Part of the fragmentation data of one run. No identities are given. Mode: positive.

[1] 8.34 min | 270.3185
{96.9424, 34}
{109.1081, 39}
{139.1480, 29}
{151.1463, 30}
{213.8726, 29}
{230.1121, 40}
{270.3156, 1000}

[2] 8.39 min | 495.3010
{85.0993, 72}
{87.0422, 98}
{89.0574, 72}
{95.0807, 74}
{98.9799, 100}
{111.1189, 125}
{117.0900, 139}
{146.9092, 86}
{149.0957, 57}
{153.0889, 57}
{164.1521, 66}
{176.1478, 55}
{187.0379, 61}
{193.1135, 64}
{218.0214, 49}
{271.1378, 49}
{315.1936, 57}
{325.2768, 49}
{369.3445, 84}
{374.3615, 59}
{390.3342, 64}
{415.0591, 64}
{460.2465, 53}
{474.3221, 53}
{493.1724, 51}
{493.3196, 57}
{493.3650, 119}
{495.2957, 1000}

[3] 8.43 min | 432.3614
{83.0822, 49}
{98.9844, 1000}
{105.0729, 60}
{109.0988, 111}
{116.9789, 70}
{116.9939, 106}
{123.0748, 70}
{139.1138, 52}
{150.0666, 57}
{152.0815, 76}
{164.0817, 220}
{165.0923, 76}
{167.0704, 146}
{182.9949, 62}
{189.0960, 55}
{190.1018, 54}
{191.1074, 923}
{192.1081, 195}
{196.9751, 65}
{203.1059, 54}
{214.9875, 92}
{239.0423, 65}
{332.2765, 52}
{403.3480, 60}
{414.3592, 131}
{429.2964, 54}
{430.3816, 79}
{432.3629, 649}

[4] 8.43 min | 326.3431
{81.0733, 41}
{133.0901, 74}
{158.1551, 50}
{203.0890, 52}
{266.2863, 36}
{284.2970, 344}
{285.2660, 47}
{285.2910, 81}
{324.3214, 40}
{326.3436, 1000}

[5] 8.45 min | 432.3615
{98.0065, 65}
{98.9838, 1000}
{109.1032, 109}
{116.9937, 139}
{120.0776, 69}
{121.1030, 58}
{149.1367, 55}
{151.0775, 60}
{152.0829, 102}
{162.8051, 85}
{164.0875, 192}
{167.0747, 143}
{176.1084, 58}
{189.0955, 69}
{191.0803, 70}
{191.1071, 695}
{192.1144, 70}
{203.1135, 63}
{213.0008, 121}
{231.1473, 62}
{249.0824, 65}
{250.1494, 62}
{267.1673, 62}
{308.2156, 56}
{414.3361, 58}
{415.3614, 129}
{429.3772, 53}
{432.3593, 428}

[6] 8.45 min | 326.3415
{81.0718, 58}
{85.1040, 118}
{87.0451, 58}
{114.0896, 75}
{115.0763, 60}
{170.1050, 60}
{202.8983, 65}
{281.2544, 72}
{284.2964, 1000}
{285.3007, 272}
{306.1536, 79}
{306.2024, 53}
{310.3087, 75}
{324.3267, 113}
{326.3443, 724}

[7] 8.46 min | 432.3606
{89.0590, 46}
{95.0864, 51}
{98.9849, 988}
{111.1197, 69}
{116.9953, 136}
{121.0668, 46}
{143.0958, 60}
{149.1320, 60}
{149.9265, 44}
{163.1157, 62}
{164.0728, 56}
{176.0829, 42}
{187.1126, 42}
{189.0929, 41}
{191.1070, 314}
{192.1124, 85}
{196.0079, 42}
{203.1693, 46}
{213.0066, 49}
{247.0104, 46}
{267.0849, 44}
{267.1715, 48}
{281.1063, 51}
{371.2355, 60}
{394.3761, 60}
{413.3438, 83}
{430.3885, 136}
{432.3642, 1000}

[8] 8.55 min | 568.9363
{81.0319, 423}
{99.0802, 118}
{101.0978, 166}
{115.0743, 113}
{115.1119, 722}
{116.1136, 130}
{117.0920, 414}
{173.1535, 1000}
{175.1346, 281}
{185.1353, 276}
{193.1473, 73}
{231.1966, 444}
{233.1739, 339}
{249.2109, 91}
{269.7227, 91}
{282.2834, 228}
{291.2175, 83}
{301.2147, 105}
{313.1870, 78}
{347.2789, 78}
{429.2721, 191}
{439.8271, 83}
{463.3766, 91}
{467.3305, 75}
{543.3809, 96}
{565.5706, 163}
{566.4159, 165}
{566.5738, 213}

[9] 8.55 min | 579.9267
{81.0313, 284}
{95.0875, 134}
{115.1126, 890}
{117.0921, 295}
{173.1523, 743}
{175.1361, 197}
{185.1324, 272}
{214.1567, 1000}
{231.2001, 319}
{243.1764, 737}
{255.1577, 149}
{272.2005, 257}
{273.1891, 125}
{279.2421, 149}
{289.2392, 140}
{298.7432, 173}
{301.2222, 209}
{334.2498, 179}
{352.2510, 212}
{364.3282, 161}
{367.3315, 134}
{392.3537, 215}
{463.3625, 146}
{535.4816, 797}
{536.4863, 272}
{571.4338, 173}
{576.4798, 179}
{579.9198, 137}

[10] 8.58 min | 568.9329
{97.0977, 100}
{101.0954, 260}
{115.1112, 903}
{117.0918, 496}
{159.1367, 167}
{173.1547, 1000}
{175.1345, 246}
{185.1338, 332}
{214.1539, 236}
{231.1957, 265}
{233.1756, 211}
{234.1826, 90}
{289.2376, 102}
{290.2357, 80}
{291.2186, 81}
{301.2306, 108}
{307.3231, 81}
{310.3165, 108}
{311.2260, 105}
{347.2790, 117}
{371.2390, 130}
{480.3944, 78}
{496.3852, 99}
{523.4636, 81}
{543.3938, 77}
{545.3387, 80}
{565.5700, 102}
{566.5153, 91}

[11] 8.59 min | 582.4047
{81.0305, 52}
{101.0959, 28}
{115.1109, 209}
{116.1154, 47}
{117.0902, 36}
{145.9073, 33}
{165.1242, 28}
{173.1534, 143}
{185.1325, 41}
{214.1587, 163}
{231.2003, 29}
{244.1840, 29}
{255.1657, 32}
{272.1990, 54}
{289.2504, 29}
{301.2128, 33}
{311.2984, 32}
{313.1994, 31}
{429.2823, 44}
{488.4092, 30}
{504.3857, 29}
{558.0179, 39}
{561.4846, 32}
{571.9192, 60}
{579.4083, 31}
{579.9185, 48}
{580.4249, 65}
{582.4050, 1000}

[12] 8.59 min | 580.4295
{81.0297, 202}
{82.0361, 136}
{115.1110, 1000}
{117.0946, 229}
{157.1214, 244}
{173.1557, 810}
{175.1333, 252}
{186.1366, 136}
{194.1543, 147}
{205.1436, 147}
{214.1556, 678}
{231.1957, 163}
{243.1722, 163}
{244.1753, 225}
{250.1779, 178}
{269.7151, 151}
{272.1967, 236}
{343.1770, 136}
{364.3369, 167}
{369.2788, 140}
{405.3908, 143}
{475.3985, 140}
{535.4901, 240}
{541.4977, 213}
{559.4588, 217}
{577.4852, 337}
{578.4814, 186}
{580.4318, 399}

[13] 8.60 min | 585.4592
{95.0887, 34}
{117.0918, 32}
{139.1096, 33}
{141.1276, 34}
{158.1057, 33}
{254.2464, 33}
{267.2087, 32}
{291.2229, 41}
{307.3127, 31}
{308.3234, 34}
{345.3575, 30}
{347.1830, 42}
{387.3345, 83}
{478.0322, 30}
{498.0574, 35}
{547.4838, 39}
{557.9581, 42}
{558.0195, 89}
{562.8197, 38}
{564.3398, 31}
{582.4039, 1000}
{582.8482, 54}
{582.9047, 685}
{583.2775, 45}
{583.4105, 319}
{585.4605, 714}

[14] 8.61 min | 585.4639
{99.0814, 60}
{117.0889, 41}
{367.3426, 40}
{387.3344, 67}
{388.3193, 41}
{416.1896, 36}
{558.0252, 66}
{581.8972, 37}
{582.3502, 91}
{582.4034, 1000}
{582.9084, 720}
{583.2396, 31}
{583.4117, 409}
{583.9122, 111}
{585.4580, 471}

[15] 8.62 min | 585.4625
{97.0620, 59}
{133.0931, 73}
{158.1023, 57}
{175.0865, 59}
{207.1019, 53}
{219.2230, 90}
{227.1992, 145}
{231.1868, 51}
{252.2330, 57}
{255.2313, 57}
{274.9381, 51}
{281.2578, 64}
{385.2656, 79}
{388.3144, 106}
{433.3521, 95}
{523.1522, 62}
{545.3542, 68}
{547.4966, 106}
{558.0292, 189}
{578.0713, 55}
{581.2734, 57}
{582.4113, 732}
{582.5319, 64}
{582.7123, 53}
{582.9061, 1000}
{583.3987, 266}
{583.9127, 106}
{585.4649, 698}

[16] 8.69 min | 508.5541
{83.0872, 319}
{92.9395, 528}
{117.0876, 472}
{164.1284, 292}
{176.0927, 375}
{177.1042, 278}
{215.1794, 361}
{237.1421, 319}
{238.9990, 319}
{255.1546, 444}
{256.2646, 1000}
{257.2729, 278}
{269.0562, 347}
{275.1607, 333}
{282.2814, 653}
{283.7795, 347}
{284.2893, 611}
{339.3251, 680}
{367.2238, 570}
{409.3915, 292}
{451.1686, 389}
{453.2415, 472}
{463.1328, 528}
{496.4503, 403}
{505.2132, 278}
{505.2895, 444}
{505.3399, 472}
{506.2932, 319}

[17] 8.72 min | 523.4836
{87.0436, 98}
{91.0564, 78}
{129.0910, 81}
{130.0845, 154}
{169.1954, 73}
{175.1363, 87}
{177.1135, 109}
{190.8220, 81}
{193.1629, 87}
{203.1483, 75}
{237.2263, 75}
{247.1297, 92}
{253.2877, 75}
{270.3129, 73}
{272.3061, 89}
{281.0430, 75}
{306.3203, 162}
{308.3356, 201}
{324.3421, 84}
{369.3525, 184}
{404.2796, 78}
{415.0398, 78}
{423.1772, 75}
{520.3744, 87}
{520.5405, 87}
{521.2971, 92}
{521.5485, 92}
{523.4787, 1000}

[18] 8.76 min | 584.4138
{81.0309, 409}
{82.0364, 303}
{86.0603, 1000}
{102.0804, 326}
{117.0937, 227}
{118.0925, 258}
{160.1130, 242}
{175.1325, 235}
{189.1420, 288}
{191.8015, 235}
{210.8090, 318}
{210.9267, 265}
{215.1380, 303}
{217.0714, 273}
{220.1565, 311}
{224.9648, 235}
{233.1712, 447}
{242.1112, 265}
{286.6971, 235}
{306.3057, 280}
{387.3284, 492}
{388.3019, 295}
{388.3346, 333}
{392.7388, 242}
{429.2755, 364}
{447.2614, 364}
{558.0242, 879}
{582.5261, 288}

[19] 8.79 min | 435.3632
{80.9738, 49}
{98.9846, 1000}
{116.9951, 63}
{194.9965, 45}
{197.0123, 68}
{212.9627, 33}
{213.0047, 37}
{214.9887, 47}
{267.1782, 58}
{275.2046, 34}
{433.2907, 108}

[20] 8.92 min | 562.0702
{81.0297, 46}
{101.0963, 43}
{117.0912, 94}
{132.1046, 32}
{175.1371, 74}
{209.1547, 30}
{273.1873, 51}
{281.2976, 224}
{282.2813, 1000}
{283.2829, 87}
{299.3065, 84}
{309.3222, 136}
{310.3115, 884}
{311.3158, 85}
{327.3364, 108}
{389.2495, 35}
{457.2881, 33}
{559.3832, 169}
{559.4787, 38}
{560.3845, 78}
{560.4667, 51}
{560.5406, 33}

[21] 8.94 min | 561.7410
{135.0935, 32}
{186.1265, 52}
{244.1691, 76}
{281.2956, 75}
{282.2154, 30}
{282.2806, 1000}
{299.3097, 158}
{309.2859, 39}
{309.3322, 86}
{310.3109, 796}
{311.3109, 32}
{327.3446, 186}
{516.3074, 30}
{559.3763, 85}
{559.4110, 73}
{559.5190, 38}

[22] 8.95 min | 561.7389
{124.0878, 61}
{175.1373, 76}
{215.1390, 45}
{244.1639, 32}
{281.2924, 95}
{282.2812, 901}
{283.2859, 64}
{299.3070, 129}
{309.3293, 153}
{310.2653, 38}
{310.3105, 1000}
{311.3140, 98}
{327.3405, 145}
{331.2075, 32}
{487.3225, 31}
{559.3793, 86}

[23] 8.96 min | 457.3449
{93.0731, 596}
{98.9845, 481}
{137.0077, 1000}
{149.1311, 423}
{155.0157, 365}
{255.8464, 692}
{269.2538, 500}
{337.2356, 346}
{385.2542, 462}
{399.2640, 346}
{447.8623, 596}
{454.3758, 385}

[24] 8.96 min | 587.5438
{108.0876, 72}
{115.1113, 51}
{130.0898, 54}
{149.0612, 60}
{157.1164, 61}
{161.1332, 54}
{175.1338, 172}
{176.7883, 68}
{208.9730, 51}
{233.1776, 137}
{269.9398, 54}
{279.2081, 54}
{287.9603, 65}
{351.1456, 54}
{413.9866, 54}
{424.2299, 65}
{429.3582, 54}
{460.1990, 65}
{495.9828, 51}
{551.4424, 56}
{558.0153, 218}
{565.3914, 54}
{568.5356, 65}
{570.0394, 49}
{585.4670, 114}
{585.5192, 61}
{586.0433, 265}
{587.5469, 1000}

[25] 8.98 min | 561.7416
{81.0700, 32}
{117.0929, 49}
{124.0833, 42}
{175.1366, 52}
{244.1664, 35}
{281.2944, 106}
{282.2804, 1000}
{283.2831, 75}
{299.3047, 74}
{309.3311, 110}
{310.3111, 881}
{311.3158, 71}
{327.3398, 98}
{331.2224, 33}
{559.3834, 158}
{559.4742, 43}
{559.5183, 34}

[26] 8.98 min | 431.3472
{98.9843, 1000}
{99.1154, 57}
{109.0992, 62}
{116.9919, 69}
{135.0779, 50}
{145.1020, 50}
{147.0798, 51}
{151.0882, 66}
{164.9849, 46}
{165.0894, 71}
{166.0933, 90}
{167.0638, 60}
{179.0723, 44}
{179.1431, 46}
{193.0888, 121}
{207.1077, 92}
{209.1128, 46}
{226.0646, 44}
{267.1812, 135}
{292.3045, 51}
{305.2019, 62}
{330.0590, 55}
{369.0756, 43}
{397.8685, 51}
{415.2484, 44}
{429.2730, 51}
{429.3229, 76}
{429.4639, 57}

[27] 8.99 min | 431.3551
{75.0423, 59}
{98.9850, 1000}
{107.1046, 45}
{116.9942, 150}
{126.1286, 57}
{138.1002, 54}
{159.0798, 66}
{165.0570, 70}
{165.0911, 204}
{167.0316, 48}
{167.0713, 245}
{189.0893, 70}
{193.0814, 52}
{203.1039, 68}
{207.1001, 104}
{225.0473, 70}
{267.1553, 63}
{347.2787, 57}
{352.2950, 75}
{403.3693, 70}
{428.2808, 63}
{428.4200, 52}
{429.0982, 43}
{429.1567, 43}
{429.2154, 122}
{429.3013, 215}
{429.3633, 63}
{431.3571, 483}

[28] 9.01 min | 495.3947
{85.1021, 117}
{87.0441, 203}
{98.9850, 1000}
{116.9951, 106}
{117.0888, 68}
{118.8745, 95}
{121.0621, 68}
{187.0308, 81}
{198.1001, 79}
{228.0682, 84}
{228.1677, 89}
{236.2331, 135}
{254.2447, 89}
{258.2802, 65}
{267.1677, 73}
{272.1516, 54}
{354.3073, 65}
{398.1455, 46}
{415.2360, 60}
{435.3549, 295}
{436.3682, 214}
{437.3803, 133}
{453.3219, 152}
{457.3419, 252}
{477.4336, 98}
{478.4591, 70}
{479.2956, 62}
{493.2244, 73}

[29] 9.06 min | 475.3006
{93.0776, 46}
{98.9846, 1000}
{116.9948, 176}
{119.0001, 51}
{154.0048, 42}
{227.1998, 42}
{251.0458, 30}
{252.0546, 37}
{267.1719, 169}
{284.2304, 35}
{291.1891, 39}
{307.1061, 100}
{309.1000, 54}
{334.3073, 47}
{363.1663, 86}
{373.0443, 47}
{384.8388, 30}
{435.3037, 30}
{435.3617, 171}
{459.2730, 51}
{472.2548, 86}
{472.3441, 73}
{472.4047, 30}
{472.5117, 59}
{473.2765, 106}
{473.3116, 128}
{473.3705, 41}
{475.3023, 174}

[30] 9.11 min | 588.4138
{81.0327, 234}
{93.0657, 234}
{101.0597, 270}
{101.0993, 409}
{111.0841, 234}
{146.1116, 234}
{171.1350, 321}
{174.1609, 248}
{175.1388, 387}
{187.1112, 270}
{204.0826, 241}
{211.1501, 314}
{215.0796, 270}
{226.9361, 292}
{264.9706, 358}
{267.1815, 438}
{331.2307, 285}
{334.1957, 277}
{334.2503, 277}
{352.2635, 569}
{374.4614, 241}
{389.2508, 336}
{431.3654, 336}
{532.2574, 328}
{558.0061, 1000}
{585.4363, 445}
{586.0485, 759}
{586.5485, 394}

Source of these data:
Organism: Homo sapiens
MS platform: maXis
Preparation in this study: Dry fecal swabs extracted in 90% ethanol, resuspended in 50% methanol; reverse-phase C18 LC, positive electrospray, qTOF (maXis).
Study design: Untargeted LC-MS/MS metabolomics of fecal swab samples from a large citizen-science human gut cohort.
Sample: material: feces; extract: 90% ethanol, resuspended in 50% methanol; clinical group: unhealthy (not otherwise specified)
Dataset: AmericanGut3K dataset
Tags: Fecal
